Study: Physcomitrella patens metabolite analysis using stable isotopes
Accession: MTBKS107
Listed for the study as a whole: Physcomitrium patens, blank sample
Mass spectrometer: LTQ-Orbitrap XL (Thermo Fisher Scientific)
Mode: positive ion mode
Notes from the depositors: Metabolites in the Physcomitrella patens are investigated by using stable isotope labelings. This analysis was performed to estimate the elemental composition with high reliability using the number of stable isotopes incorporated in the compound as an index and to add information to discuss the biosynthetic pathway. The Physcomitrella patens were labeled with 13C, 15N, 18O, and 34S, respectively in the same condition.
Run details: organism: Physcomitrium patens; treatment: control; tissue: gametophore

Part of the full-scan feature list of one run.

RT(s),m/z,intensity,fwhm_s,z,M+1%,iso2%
362,298.564,2.6e4,9,-,-,-
362,594.109,2.4e4,10,-,-,-
362,203.053,2.3e4,14,-,-,-
362,332.967,2.1e4,14,-,-,-
362,249.072,2.1e4,9,-,-,-
362,578.632,1.9e4,12,-,-,-
362,388.145,1.9e4,7,-,-,-
362,280.085,1.7e4,9,-,-,-
362,199.025,1.7e4,10,-,-,-
362,151.039,1.7e4,14,-,-,-
364,434.187,1.3e5,9,-,-,-
364,255.108,8.1e4,7,-,-,-
364,179.055,7.0e4,9,-,-,-
364,223.081,6.6e4,9,-,-,-
364,183.086,5.6e4,9,-,-,-
364,652.230,5.5e4,17,-,-,-
364,231.098,5.5e4,7,-,-,-
364,345.139,5.0e4,9,-,-,-
364,206.102,3.9e4,9,-,-,-
364,280.995,3.9e4,14,-,-,-
364,455.116,3.8e4,9,-,-,-
364,404.669,3.6e4,7,-,-,-
364,228.544,3.5e4,12,-,-,-
364,814.283,2.9e4,9,-,-,-
364,485.696,2.7e4,7,-,-,-
364,276.970,2.7e4,20,-,-,-
364,251.034,2.4e4,9,-,-,-
364,247.140,2.3e4,7,-,-,-
364,266.123,2.3e4,17,-,-,-
364,461.188,2.2e4,7,-,-,-
364,205.071,1.9e4,7,-,-,-
364,341.108,1.9e4,12,-,-,-
364,304.145,1.9e4,7,-,-,-
364,571.163,1.8e4,9,-,-,-
366,256.103,1.5e5,10,-,-,-
366,180.087,1.5e5,11,-,-,-
366,684.256,1.1e5,10,1,24,-
366,523.187,9.2e4,10,1,16,-
366,604.220,8.2e4,9,-,-,-
366,205.082,6.9e4,20,-,-,-
366,420.161,5.4e4,7,-,-,-
366,358.134,4.6e4,7,-,-,-
366,476.161,4.5e4,11,-,-,-
366,379.088,4.4e4,7,-,-,-
366,279.119,3.6e4,13,-,-,-
366,462.182,3.5e4,7,-,-,-
366,388.109,3.1e4,9,-,-,-
366,176.092,2.9e4,13,-,-,-
366,432.135,2.8e4,7,-,-,-
366,489.193,2.7e4,11,-,-,-
366,251.062,2.6e4,11,-,-,-
366,346.134,2.5e4,10,-,-,-
366,277.032,2.3e4,11,-,-,-
366,258.118,2.0e4,19,-,-,-
366,323.097,1.7e4,7,-,-,-
367,207.585,1.5e5,8,-,-,-
367,783.217,1.1e5,8,-,-,-
367,221.066,1.0e5,12,-,-,-
367,723.196,8.3e4,8,-,-,-
367,310.113,5.6e4,10,-,-,-
367,576.099,5.4e4,10,-,-,-
367,577.209,4.1e4,8,-,-,-
367,239.076,3.9e4,10,-,-,-
367,581.192,3.7e4,10,-,-,-
367,448.166,3.6e4,10,-,-,-
367,289.057,3.5e4,10,-,-,-
367,158.003,3.1e4,24,-,-,-
367,378.643,3.0e4,8,-,-,-
367,376.145,3.0e4,13,-,-,-
367,446.187,2.9e4,10,-,-,-
367,563.182,2.4e4,10,-,-,-
367,297.093,2.0e4,8,-,-,-
367,113.023,1.7e4,14,-,-,-
369,135.040,1.4e5,10,-,-,-
369,118.086,1.2e5,8,-,-,-
369,324.115,1.1e5,8,-,-,-
369,459.146,1.0e5,8,-,-,-
369,414.162,9.6e4,8,-,-,-
369,203.150,9.0e4,17,-,-,-
369,357.125,6.4e4,8,-,-,-
369,346.143,5.6e4,11,-,-,-
369,410.037,5.4e4,6,-,-,-
369,593.215,5.1e4,8,-,-,-
369,415.131,5.1e4,9,-,-,-
369,535.173,3.5e4,9,-,-,-
369,572.090,3.4e4,9,-,-,-
369,250.092,2.7e4,8,-,-,-
369,185.044,2.7e4,11,-,-,-
369,519.163,2.7e4,16,-,-,-
369,192.087,2.3e4,8,-,-,-
369,402.161,2.1e4,11,-,-,-
369,443.049,1.7e4,8,-,-,-
369,441.135,1.7e4,13,-,-,-
372,178.059,1.6e5,11,-,-,-
372,843.284,1.0e5,11,-,-,-
372,557.134,8.3e4,9,-,-,-
372,153.076,7.8e4,11,-,-,-
372,136.507,3.5e4,11,-,-,-
372,244.093,3.3e4,9,-,-,-
372,319.969,3.3e4,9,-,-,-
372,505.162,2.8e4,7,-,-,-
372,199.044,2.8e4,9,-,-,-
372,573.098,2.7e4,9,-,-,-
372,229.130,1.9e4,11,-,-,-
372,278.081,1.8e4,9,-,-,-
374,129.066,1.1e5,11,-,-,-
374,214.051,9.5e4,9,-,-,-
374,177.054,8.0e4,11,-,-,-
374,591.163,5.3e4,9,-,-,-
374,177.067,3.8e4,9,-,-,-
374,176.067,2.2e4,9,-,-,-
374,177.052,1.7e4,11,-,-,-
376,209.139,1.1e5,11,2,23,-
376,119.107,7.3e4,50,-,-,-
376,121.072,3.0e4,9,-,-,-
376,779.207,2.8e4,7,-,-,-
379,1097.373,8.4e4,9,-,-,-
379,652.229,7.9e4,9,-,-,-
379,325.094,6.1e4,16,-,-,-
379,639.209,5.2e4,7,-,-,-
379,1097.874,4.5e4,9,-,-,-
379,178.017,4.1e4,11,-,-,-
379,186.956,3.8e4,7,-,-,-
379,325.139,3.0e4,18,-,-,-
381,1368.489,1.4e5,9,-,-,-
381,1017.859,1.3e5,7,1,74,-
381,1351.461,1.2e5,7,1,56,-
381,174.076,9.6e4,9,-,-,-
381,991.335,8.6e4,9,-,-,-
381,638.250,8.5e4,9,-,-,-
381,342.140,8.3e4,15,-,-,-
381,1171.399,6.8e4,9,-,-,-
381,1026.870,6.8e4,7,-,-,-
381,900.204,6.6e4,9,-,-,-
381,247.081,5.8e4,14,-,-,-
381,885.249,5.6e4,9,-,-,-
381,1188.915,4.8e4,7,-,-,-
381,832.291,4.1e4,9,-,-,-
381,1019.359,3.4e4,9,-,-,-
381,428.213,3.3e4,9,-,-,-
381,280.066,2.4e4,11,-,-,-
383,160.097,1.2e5,9,-,-,-
383,476.197,1.1e5,7,-,-,-
383,937.325,8.4e4,9,1,33,-
383,1197.926,5.0e4,9,-,-,-
383,1125.335,4.2e4,24,-,-,-
383,945.841,4.0e4,9,-,-,-
383,1195.918,3.1e4,9,2,86,-
383,325.085,3.0e4,15,-,-,-
383,367.092,2.9e4,9,-,-,-
383,1024.860,2.8e4,13,2,150,-
383,325.143,2.6e4,9,-,-,-
383,145.047,2.5e4,20,-,-,-
383,197.713,2.1e4,26,-,-,-
383,578.478,2.0e4,20,-,-,-
385,783.217,1.3e5,22,1,42,-
385,280.085,1.2e5,9,-,-,-
385,883.258,7.9e4,13,2,64,-
385,1005.337,5.9e4,15,-,-,-
385,325.126,5.4e4,11,-,-,-
385,1347.454,4.7e4,9,-,-,-
385,325.098,4.3e4,18,-,-,-
385,724.199,4.1e4,15,-,-,-
385,663.220,4.1e4,24,-,-,-
385,1287.957,4.0e4,11,-,-,-
385,685.212,2.7e4,11,-,-,-
385,446.187,2.7e4,20,-,-,-
385,1296.966,2.2e4,9,-,-,-
385,1049.338,1.7e4,11,-,-,-
385,296.134,1.6e4,11,-,-,-
385,360.181,1.6e4,17,-,-,-
388,1206.929,1.3e5,11,2,138,-
388,1035.870,1.3e5,13,2,73,-
388,277.092,9.9e4,13,-,-,-
388,1125.902,8.7e4,9,2,107,-
388,360.157,8.5e4,24,-,-,-
388,271.081,8.2e4,18,-,-,-
388,1369.976,8.0e4,9,-,-,-
388,935.320,7.8e4,9,2,78,-
388,1285.950,7.6e4,11,2,110,-
388,181.071,7.0e4,13,-,-,-
388,1016.347,6.8e4,11,-,-,-
388,1185.902,6.5e4,18,-,-,-
388,365.105,6.4e4,24,-,-,-
388,255.098,6.0e4,9,-,-,-
388,483.157,5.4e4,13,-,-,-
388,1288.950,5.3e4,9,-,-,-
388,866.308,4.5e4,9,-,-,-
388,198.097,4.3e4,22,-,-,-
388,1016.849,4.1e4,11,-,-,-
388,113.133,4.1e4,17,-,-,-
388,1289.450,3.4e4,9,-,-,-
388,325.133,3.3e4,9,-,-,-
388,1066.316,2.7e4,13,-,-,-
388,360.172,2.6e4,15,-,-,-
388,1277.441,2.5e4,11,2,91,-
388,109.028,2.3e4,15,-,-,-
388,1356.459,2.1e4,13,-,-,-
390,161.092,7.1e4,18,-,-,-
390,1215.442,6.6e4,11,2,91,-
